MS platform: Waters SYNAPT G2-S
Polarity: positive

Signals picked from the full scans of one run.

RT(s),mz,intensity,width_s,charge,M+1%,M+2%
770,271.242,2.5e2,19,-,-,-
770,627.335,2.0e2,24,-,-,-
772,902.515,3.6e2,27,-,-,-
772,628.370,3.1e2,23,-,-,-
772,901.682,3.0e2,21,-,-,-
772,629.928,2.5e2,13,-,-,-
775,628.194,3.4e2,46,-,-,-
775,633.506,3.1e2,28,-,-,-
775,812.623,2.6e2,22,-,-,-
778,284.294,3.5e2,46,-,-,-
778,875.503,3.4e2,19,-,-,-
778,271.238,3.3e2,27,-,-,-
778,194.117,2.1e2,13,-,-,-
782,627.881,3.4e2,56,-,-,-
782,508.301,3.2e2,29,-,-,-
782,628.108,3.2e2,18,-,-,-
782,795.690,3.1e2,22,-,-,-
782,743.546,3.1e2,19,-,-,-
784,329.316,3.1e2,38,-,-,-
784,914.576,2.9e2,27,-,-,-
784,639.377,2.0e2,19,-,-,-
786,629.031,3.3e2,13,-,-,-
786,627.909,3.3e2,18,-,-,-
786,531.403,2.9e2,42,-,-,-
788,435.363,3.4e2,15,-,-,-
788,772.515,3.4e2,20,-,-,-
788,628.384,3.1e2,32,-,-,-
791,523.398,2.6e2,27,-,-,-
793,633.504,3.5e2,17,-,-,-
793,928.729,3.5e2,22,-,-,-
793,885.706,2.8e2,15,-,-,-
793,118.065,2.7e2,42,-,-,-
793,245.226,2.7e2,33,-,-,-
795,820.600,3.6e2,31,-,-,-
795,948.623,3.5e2,63,-,-,-
795,853.651,3.3e2,20,-,-,-
797,439.377,2.4e2,19,-,-,-
799,947.798,3.6e2,11,-,-,-
799,628.991,3.5e2,57,-,-,-
799,950.791,3.1e2,27,-,-,-
803,853.724,3.0e2,15,-,-,-
803,888.736,3.0e2,40,-,-,-
803,663.453,2.0e2,17,-,-,-
805,333.334,3.2e2,23,-,-,-
805,870.729,2.5e2,23,-,-,-
809,439.343,2.9e2,13,-,-,-
811,425.328,2.9e2,21,-,-,-
811,590.520,2.7e2,17,-,-,-
813,906.524,3.2e2,17,-,-,-
813,293.211,3.0e2,21,-,-,-
813,778.606,2.9e2,13,-,-,-
813,399.359,2.8e2,9,-,-,-
813,407.332,2.7e2,13,-,-,-
813,573.488,2.6e2,19,-,-,-
813,602.590,2.1e2,17,-,-,-
816,533.421,3.5e2,21,-,-,-
816,550.426,3.3e2,34,-,-,-
816,899.696,2.3e2,17,-,-,-
818,826.550,2.8e2,13,-,-,-
820,922.781,3.4e2,27,-,-,-
820,455.339,3.0e2,19,-,-,-
820,772.617,2.9e2,13,-,-,-
822,628.720,3.4e2,17,-,-,-
824,256.264,3.5e2,32,-,-,-
824,795.683,2.8e2,13,-,-,-
824,550.490,2.6e2,23,-,-,-
824,812.611,2.6e2,15,-,-,-
826,616.537,3.6e2,73,-,-,-
826,906.769,2.7e2,33,-,-,-
826,579.329,2.1e2,17,-,-,-
830,169.966,3.2e2,23,-,-,-
830,798.620,2.8e2,23,-,-,-
830,897.681,2.8e2,23,-,-,-
830,809.582,2.7e2,23,-,-,-
832,923.496,3.1e2,23,-,-,-
834,833.511,3.6e2,21,-,-,-
834,628.333,2.4e2,15,-,-,-
834,934.802,2.3e2,21,-,-,-
836,663.321,3.1e2,17,-,-,-
836,781.551,3.0e2,22,-,-,-
836,465.382,2.0e2,21,-,-,-
838,949.481,2.7e2,15,-,-,-
840,613.522,3.4e2,19,-,-,-
840,909.677,2.0e2,29,-,-,-
843,886.714,3.3e2,32,-,-,-
843,642.521,2.9e2,19,-,-,-
843,782.567,2.8e2,27,-,-,-
845,948.785,3.5e2,20,-,-,-
845,521.384,3.3e2,25,-,-,-
847,663.453,3.6e2,30,-,-,-
847,343.311,3.3e2,20,-,-,-
847,872.539,3.1e2,17,-,-,-
849,628.371,3.6e2,50,-,-,-
849,616.501,3.1e2,32,-,-,-
849,600.511,2.5e2,27,-,-,-
849,901.692,2.5e2,13,-,-,-
851,947.802,3.6e2,29,-,-,-
851,742.532,3.4e2,42,-,-,-
851,943.706,3.4e2,25,-,-,-
851,628.193,3.0e2,23,-,-,-
851,855.585,3.0e2,27,-,-,-
851,628.293,2.7e2,29,-,-,-
851,603.585,2.6e2,27,-,-,-
854,723.494,3.2e2,58,-,-,-
854,871.570,3.1e2,19,-,-,-
854,698.589,3.1e2,46,-,-,-
854,966.813,2.5e2,31,-,-,-
854,627.380,2.4e2,16,-,-,-
854,629.045,2.4e2,16,-,-,-
857,904.746,2.5e2,13,-,-,-
859,921.610,3.2e2,15,-,-,-
859,584.473,3.1e2,15,-,-,-
859,167.154,2.4e2,23,-,-,-
861,540.448,3.0e2,15,-,-,-
861,794.579,2.9e2,11,-,-,-
863,604.602,3.5e2,11,-,-,-
865,468.381,3.4e2,13,-,-,-
865,710.135,3.2e2,21,-,-,-
868,672.531,3.4e2,11,-,-,-
870,925.699,2.7e2,21,-,-,-
